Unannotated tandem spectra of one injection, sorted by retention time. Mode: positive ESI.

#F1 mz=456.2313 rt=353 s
strong (>30%): 116.069
medium (5-30%): 117.072 129.102 147.113 214.107 423.321
weak (<5%): 120.080 130.065 130.084 154.160 169.132 196.098 213.122 215.139 273.123 301.214 341.171 341.240 360.190

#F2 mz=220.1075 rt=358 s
strong (>30%): 107.047 132.044 146.061 165.069 189.068 190.077 191.086 192.093
medium (5-30%): 96.080 100.933 102.088 103.053 104.048 105.032 115.053 119.048 119.959 120.080 122.026 124.076 128.051 130.065 130.933 131.086 133.049 134.954 134.974 142.046 144.047 155.058 157.073 161.110 166.119 173.067 203.064 204.085

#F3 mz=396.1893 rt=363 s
strong (>30%): 144.080 382.212
medium (5-30%): 145.083 176.106 194.118 222.111 237.102 239.138 293.164 337.191 338.222 383.217
weak (<5%): 116.069 128.070 148.111 171.091 178.123 193.133 251.140 295.183

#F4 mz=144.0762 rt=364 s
strong (>30%): 115.054 116.049 117.056 144.080
medium (5-30%): 95.046 97.963 103.051 104.112 106.072 111.042 115.002 118.065 119.970 121.009 121.039 127.056 128.055 128.937 129.064 132.070 134.919 142.061
weak (<5%): 102.045 112.023 117.113 117.948 131.960

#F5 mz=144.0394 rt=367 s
strong (>30%): 115.054 116.050 117.054 144.042
medium (5-30%): 97.970 99.014 100.111 100.941 102.929 103.052 105.065 107.002 110.070 112.022 112.989 113.038 116.079 116.906 117.068 118.065 118.922 122.035 128.939 128.965 129.056 130.960 131.058 132.068 134.921 142.066

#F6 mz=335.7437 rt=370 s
strong (>30%): 129.102 130.086 147.112 171.149 185.165 199.144 213.160 260.197
medium (5-30%): 148.115 172.152 186.168 242.186 261.200 312.229 335.747
weak (<5%): 200.148 214.163 326.242

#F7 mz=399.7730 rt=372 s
strong (>30%): 116.070 134.978 171.149 185.166 199.145 338.091 340.110 382.216 399.775
medium (5-30%): 129.100 130.086 143.118 144.044 144.081 197.131 209.069 220.098 236.114 243.136 257.090 257.163 259.180 275.174 285.101 287.173 312.112 336.077 339.094 354.089 356.099 358.116 382.082 383.219 384.097 388.257 396.192

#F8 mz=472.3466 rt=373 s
strong (>30%): 116.070 120.080 126.054 213.124 217.134 242.057 245.129 279.171 327.145 376.224
medium (5-30%): 98.059 132.101 169.133 170.061 184.073 195.113 199.182 214.060 215.082 218.133 232.068 243.077 260.066 263.137 265.159 266.126 270.180 280.171 298.175 328.150 342.186 343.179 355.144 360.188 377.228 388.202

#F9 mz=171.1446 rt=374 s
strong (>30%): 98.094 101.003 104.049 118.065 121.076 128.049 128.063 129.043 132.043 142.067 146.056 154.050 160.022
medium (5-30%): 97.074 100.011 102.033 103.051 104.951 106.992 107.073 108.015 117.056 122.084 124.998 127.055 129.066 130.064 132.078 133.064 136.069 144.077 145.070 155.061 156.060 157.066 168.101

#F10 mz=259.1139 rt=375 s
strong (>30%): 105.068 107.051 130.066 134.956 136.073 191.083 192.093
medium (5-30%): 97.063 98.058 104.048 113.070 116.048 117.057 118.068 123.994 125.063 131.045 136.098 141.057 142.988 143.060 144.068 144.955 152.139 153.066 156.171 164.082 166.072 169.077 173.029 184.062 186.145 203.087 210.129 212.028 220.091

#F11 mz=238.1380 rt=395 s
strong (>30%): 105.033 105.069 109.075 117.056
medium (5-30%): 95.083 98.060 106.034 109.104 115.054 116.004 116.049 123.089 127.017 134.976 137.031 137.067 139.086 141.013 148.012 148.040 148.110 154.056 156.080 162.973 165.048 165.068 166.057 167.062 188.143 193.095 196.135 200.082 203.080 220.084 221.088 238.138

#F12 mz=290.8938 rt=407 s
strong (>30%): 129.101
medium (5-30%): 95.084 98.058 101.106 105.069 120.080 130.086 130.106 147.114 162.036 205.134 222.160 257.197 275.209
weak (<5%): 102.091 103.053 111.090 112.077 142.068 162.077 211.145

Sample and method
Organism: Photorhabdus or Xenorhabdus
MS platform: impact
Preparation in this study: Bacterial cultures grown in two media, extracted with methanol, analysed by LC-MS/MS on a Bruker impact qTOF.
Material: bacterial culture extract
Extract: methanol
Method: Bruker impact qTOF LC-MS/MS
Dataset: PhotoXeno Thai screen
Keywords: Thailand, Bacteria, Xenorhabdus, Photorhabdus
